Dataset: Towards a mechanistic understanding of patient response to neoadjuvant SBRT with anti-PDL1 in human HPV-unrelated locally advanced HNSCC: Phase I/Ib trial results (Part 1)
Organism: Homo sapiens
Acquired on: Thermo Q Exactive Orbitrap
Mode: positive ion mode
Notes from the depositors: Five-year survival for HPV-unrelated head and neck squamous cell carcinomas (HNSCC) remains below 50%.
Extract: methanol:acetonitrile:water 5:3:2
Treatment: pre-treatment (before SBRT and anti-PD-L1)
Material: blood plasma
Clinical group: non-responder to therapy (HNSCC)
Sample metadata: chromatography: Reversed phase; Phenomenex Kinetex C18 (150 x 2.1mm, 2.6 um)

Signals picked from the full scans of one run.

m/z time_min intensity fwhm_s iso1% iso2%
746.569 3.80 6.6e5 5 47 -
748.584 3.80 4.1e5 5 43 12
544.339 3.80 3.9e5 5 - -
774.600 3.80 3.7e5 5 47 14
772.584 3.80 3.7e5 5 44 -
147.076 3.80 3.6e5 2 - -
138.055 3.81 3.5e5 2 - -
522.355 3.82 3.3e6 5 30 -
703.574 3.82 1.6e6 5 46 11
520.339 3.82 1.6e6 5 30 -
496.339 3.82 1.1e6 7 28 6
701.559 3.82 3.7e5 5 52 -
110.020 3.83 5.0e6 5 - -
84.081 3.83 2.4e6 12 7 -
130.522 3.83 1.2e6 7 - -
119.082 3.83 1.2e6 12 - -
108.023 3.83 1.0e6 6 - -
184.073 3.83 8.9e5 4 - -
131.534 3.83 8.6e5 7 - -
149.988 3.83 6.8e5 6 - -
112.018 3.83 6.4e5 9 - -
343.285 3.83 6.2e5 5 39 -
111.520 3.83 6.0e5 8 - -
89.507 3.83 5.4e5 5 - -
140.951 3.83 4.5e5 6 - -
110.522 3.83 4.0e5 3 - -
167.998 3.84 1.6e6 16 4 -
154.990 3.84 1.4e6 6 5 -
110.522 3.84 3.5e5 4 - -
83.061 3.86 7.1e7 20 5 -
524.371 3.86 1.8e6 6 29 5
97.077 3.86 6.7e5 15 - -
84.058 3.86 5.8e5 19 - -
369.351 3.86 3.7e5 6 29 -
74.097 3.86 2.3e6 7 - -
111.021 3.86 1.6e6 9 - -
195.993 3.86 1.2e6 17 - -
139.988 3.86 3.8e5 9 - -
568.339 3.86 3.6e5 5 42 -
102.128 3.86 3.3e5 8 - -
378.041 3.90 3.7e5 12 - -
317.056 3.93 1.4e6 15 13 -
84.045 3.93 6.5e5 31 - -
118.050 3.93 3.9e5 15 - -
371.020 3.95 7.2e5 17 15 6
177.087 3.96 1.8e7 16 6 1
187.071 3.96 3.9e6 15 8 -
342.015 3.96 1.5e6 14 15 -
205.082 3.96 1.2e6 18 9 -
102.055 3.96 1.2e6 20 5 -
159.076 3.96 1.2e6 15 - -
129.066 3.96 5.2e5 17 - -
128.071 3.96 3.9e5 14 - -
153.993 3.98 8.1e5 6 - -
181.988 3.98 3.6e5 6 - -
109.522 3.99 1.7e6 11 - -
522.089 4.00 5.2e5 13 22 -
134.045 4.00 4.7e5 14 - -
329.030 4.01 5.8e5 10 - -
126.972 4.01 3.3e5 19 - -
288.004 4.04 3.8e5 11 - -
116.071 4.04 3.4e5 13 - -
344.014 4.05 1.3e6 14 11 -
175.012 4.07 7.9e5 11 - -
302.019 4.10 1.2e6 14 - -
580.094 4.10 3.8e5 10 24 -
346.009 4.11 2.1e7 14 12 2
235.092 4.11 1.4e7 21 9 1
638.099 4.11 3.4e6 11 26 6
349.017 4.11 1.3e6 14 9 -
381.986 4.11 1.2e6 13 12 34
367.991 4.11 6.8e5 19 - -
930.190 4.11 5.6e5 10 43 13
691.011 4.11 5.4e5 11 34 12
708.037 4.11 3.5e5 10 - -
160.060 4.12 4.1e6 18 - -
132.066 4.12 1.5e6 18 - -
186.539 4.12 9.3e5 19 13 -
123.055 4.13 3.4e5 17 - -
293.097 4.14 1.4e8 20 11 2
247.092 4.14 5.3e5 27 - -
351.012 4.14 5.0e5 14 - -
315.079 4.21 9.3e6 47 11 2
189.087 4.21 1.6e6 32 8 -
331.044 4.45 5.1e5 19 11 6
331.053 4.45 4.5e5 36 - -
104.107 4.53 1.8e6 11 - -
103.039 4.81 1.5e6 3 - -
99.045 4.81 9.6e5 3 11 -
127.039 4.82 8.6e6 2 7 12
129.055 4.82 4.9e6 2 - -
110.060 4.82 4.6e6 2 7 13
143.034 4.82 2.5e6 2 6 11
126.055 4.82 1.6e6 2 7 13
84.045 4.82 1.4e6 2 5 -
111.044 4.82 1.3e6 2 - -
96.045 4.82 1.1e6 2 - -
128.071 4.82 9.7e5 2 9 13
124.076 4.82 8.4e5 2 - -
102.055 4.82 8.2e5 3 - -
154.086 4.82 8.1e5 2 - -
112.076 4.82 7.8e5 2 - -
130.086 4.82 7.7e5 3 - -
85.029 4.82 6.6e5 3 - -
156.102 4.82 6.0e5 2 - -
88.076 4.82 5.7e5 3 - -
100.076 4.82 5.6e5 3 - -
140.071 4.82 5.5e5 2 - -
86.061 4.82 5.5e5 2 - -
138.091 4.82 5.3e5 1 - -
86.097 4.82 5.0e5 2 - -
90.092 4.82 4.9e5 2 - -
101.060 4.82 4.9e5 3 - -
136.076 4.82 4.7e5 2 - -
152.071 4.82 4.3e5 2 - -
164.107 4.82 4.2e5 3 - -
155.070 4.82 4.1e5 2 - -
125.071 4.82 4.1e5 2 - -
87.045 4.82 4.0e5 3 - -
142.123 4.82 4.0e5 2 - -
128.107 4.82 3.9e5 2 - -
108.045 4.82 3.9e5 2 - -
122.060 4.82 3.7e5 2 - -
180.065 4.82 3.6e5 2 - -
109.029 4.82 3.6e5 2 - -
180.102 4.82 3.6e5 2 - -
169.086 4.82 3.5e5 2 - -
164.070 4.82 3.4e5 2 - -
104.107 4.82 1.4e6 8 - -
104.107 4.94 1.6e6 3 - -
